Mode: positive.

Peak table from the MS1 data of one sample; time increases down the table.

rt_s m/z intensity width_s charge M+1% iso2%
789 590.435 5.2e1 12 - - -
789 677.385 5.0e1 3 - - -
790 623.280 1.4e2 5 - - -
790 353.272 1.3e2 7 - - -
790 671.297 4.7e1 3 - - -
791 546.410 5.3e1 12 - - -
792 675.277 5.0e1 5 - - -
793 623.271 1.9e2 12 1 45 -
794 622.269 1.0e2 6 - - -
794 186.982 5.4e1 18 - - -
795 640.292 2.3e2 24 1 41 -
795 407.260 5.6e1 9 - - -
796 638.278 1.3e2 20 - - -
796 675.289 5.6e1 7 - - -
796 311.255 5.2e1 10 - - -
797 637.273 1.5e2 23 - - -
797 392.274 7.5e1 7 - - -
797 393.281 5.5e1 11 - - -
797 621.279 1.2e2 20 - - -
798 674.299 6.7e1 7 - - -
798 245.883 4.9e1 22 - - -
800 689.291 1.1e2 28 - - -
801 597.485 5.7e1 6 - - -
801 709.493 5.0e1 12 1 61 -
801 245.880 4.6e1 7 - - -
801 243.888 9.9e1 8 - - -
801 633.425 6.1e1 6 1 46 -
801 311.260 5.9e1 15 - - -
802 690.293 6.4e1 19 1 61 -
802 615.407 4.7e1 3 - - -
802 672.285 7.4e1 14 - - -
804 671.282 1.4e2 26 - - -
804 633.418 5.3e1 6 1 62 -
805 278.249 7.8e1 13 - - -
805 674.295 6.3e1 20 - - -
805 659.286 5.7e1 7 - - -
805 616.425 4.6e1 11 - - -
806 624.273 4.8e1 5 - - -
807 615.412 6.6e1 10 - - -
807 597.501 6.0e1 3 - - -
808 658.302 1.0e2 17 - - -
808 673.294 1.7e2 28 - - -
809 705.289 6.0e1 21 - - -
809 656.287 2.0e2 22 - - -
810 182.964 1.2e2 95 - - -
810 672.279 7.4e1 9 - - -
810 687.277 6.4e1 11 - - -
810 393.281 5.0e1 7 - - -
810 541.397 7.6e1 10 - - -
810 641.285 5.9e1 7 - - -
811 186.983 4.7e1 36 - - -
811 470.213 7.3e1 10 - - -
811 245.882 4.8e1 25 - - -
812 597.482 7.2e1 4 - - -
812 672.291 5.5e1 3 - - -
812 571.470 5.2e1 5 - - -
813 599.431 5.6e1 4 - - -
813 513.362 1.5e2 15 - - -
813 677.379 6.6e1 14 - - -
814 469.284 6.1e1 5 - - -
814 375.171 5.8e1 15 - - -
815 616.416 4.6e1 18 - - -
815 715.412 8.0e1 16 - - -
815 238.200 7.2e1 5 - - -
815 633.417 6.3e1 9 - - -
815 514.364 5.9e1 12 - - -
816 531.377 8.1e1 9 - - -
816 771.507 6.8e1 4 - - -
816 599.421 5.8e1 5 - - -
816 600.453 5.6e1 4 - - -
816 609.449 7.1e1 6 - - -
816 470.213 5.9e1 6 - - -
816 525.376 4.8e1 7 - - -
817 606.253 1.1e2 17 - - -
817 278.248 6.4e1 5 - - -
818 606.261 1.0e2 8 - - -
818 524.377 1.4e2 19 1 28 -
819 238.201 7.1e1 12 - - -
819 710.483 5.2e1 5 - - -
819 541.399 4.8e1 3 - - -
819 671.274 9.3e1 5 - - -
819 609.454 6.4e1 9 - - -
820 280.264 1.2e2 6 - - -
820 599.431 5.0e1 6 - - -
821 573.492 5.3e1 27 1 35 -
821 710.464 4.7e1 3 - - -
822 640.294 7.1e1 7 - - -
822 469.283 5.2e1 4 - - -
823 672.292 7.8e1 10 - - -
823 313.277 7.0e1 5 1 27 -
823 140.996 6.5e1 8 - - -
824 687.295 8.1e1 17 - - -
824 771.513 5.7e1 6 - - -
824 707.472 4.9e1 13 - - -
825 669.274 5.4e1 3 - - -
826 513.368 9.8e1 4 - - -
826 177.056 7.4e1 122 - - -
826 623.290 5.2e1 4 - - -
827 654.276 7.2e1 18 - - -
827 238.202 5.7e1 4 - - -
827 669.286 5.5e1 4 - - -
827 719.297 5.0e1 14 1 41 -
827 771.520 5.6e1 3 - - -
828 625.452 6.0e1 13 - - -
829 184.988 9.7e1 22 - - -
829 280.266 1.1e2 12 - - -
829 597.491 8.2e1 17 - - -
829 632.411 6.8e1 9 - - -
831 634.426 9.2e1 5 - - -
831 313.275 8.0e1 22 - - -
831 383.256 7.2e1 4 - - -
831 598.496 4.6e1 21 - - -
831 147.935 1.0e2 77 - - -
832 616.421 1.2e2 9 - - -
832 657.295 1.0e2 15 - - -
834 649.421 6.2e1 10 - - -
834 709.495 5.5e1 5 - - -
834 140.995 5.9e1 3 - - -
835 640.291 7.4e1 15 - - -
835 688.302 4.5e1 16 - - -
836 617.425 1.4e2 12 - - -
836 687.309 8.9e1 7 - - -
836 544.190 5.2e1 3 - - -
837 670.303 1.6e2 16 - - -
837 669.283 9.1e1 7 - - -
837 634.425 7.8e1 7 - - -
837 595.479 4.6e1 10 - - -
837 703.304 1.1e2 19 1 59 -
837 245.224 6.0e1 4 - - -
838 689.299 5.2e1 15 - - -
838 715.414 5.2e1 9 - - -
838 229.144 5.0e1 17 - - -
839 759.443 7.7e1 3 - - -
839 617.421 1.6e2 9 - - -
839 269.175 6.7e1 5 - - -
839 827.504 5.8e1 8 - - -
840 672.295 1.5e2 17 - - -
840 245.229 7.1e1 7 - - -
840 583.432 6.4e1 4 - - -
840 313.275 5.4e1 7 - - -
840 399.305 4.6e1 6 - - -
840 519.407 4.6e1 26 - - -
840 544.193 5.5e1 3 - - -
841 732.552 6.1e1 4 - - -
841 261.223 5.4e1 13 - - -
841 755.469 5.1e1 4 1 54 -
841 598.493 5.5e1 9 - - -
841 731.458 5.3e1 4 - - -
841 624.306 4.6e1 13 - - -
842 623.294 8.3e1 14 - - -
842 571.475 8.0e1 14 - - -
842 264.242 5.8e1 10 - - -
842 707.471 5.4e1 12 - - -
842 531.376 4.8e1 7 - - -
842 1402.709 5.0e1 6 - - -
843 339.281 1.1e2 4 - - -
843 480.311 1.1e2 7 1 33 -
843 337.155 7.7e1 7 - - -
843 583.439 6.0e1 4 - - -
843 477.227 5.5e1 8 - - -
843 606.116 5.2e1 3 - - -
844 687.301 8.4e1 9 - - -
844 703.300 7.0e1 4 - - -
844 264.244 5.6e1 6 - - -
844 991.563 5.1e1 5 - - -
844 437.123 4.9e1 7 - - -
844 506.193 1.9e2 46 - - -
844 337.149 7.2e1 5 - - -
844 1402.738 4.8e1 3 - - -
845 244.954 1.1e2 17 - - -
845 956.458 1.0e2 29 1 59 -
845 818.475 7.1e1 7 - - -
845 245.230 6.7e1 10 - - -
845 732.575 5.4e1 14 - - -
845 423.108 4.9e1 14 - - -
845 812.526 6.0e1 11 - - -
846 732.563 5.5e1 6 - - -
846 609.430 4.7e1 7 - - -
846 605.117 1.3e2 63 1 40 61
846 585.223 7.9e1 15 - - -
846 477.218 6.2e1 3 - - -
846 536.348 4.5e1 6 - - -
847 528.314 5.5e1 6 - - -
847 264.241 5.3e1 5 - - -
847 859.474 4.9e1 14 1 72 -
847 707.465 6.5e1 17 - - -
847 650.421 5.4e1 2 - - -
847 181.125 4.7e1 17 - - -
848 954.462 1.9e2 43 - - -
848 1401.731 8.7e1 21 - - -
848 772.492 4.6e1 11 - - -
849 955.457 2.0e2 49 - - -
849 583.428 9.5e1 7 1 44 -
849 433.269 7.7e1 17 - - -
849 595.474 6.1e1 11 - - -
849 731.469 5.4e1 14 - - -
849 597.490 1.2e2 24 - - -
849 355.289 6.5e1 4 - - -
849 1402.724 6.3e1 23 - - -
849 665.414 5.8e1 12 - - -
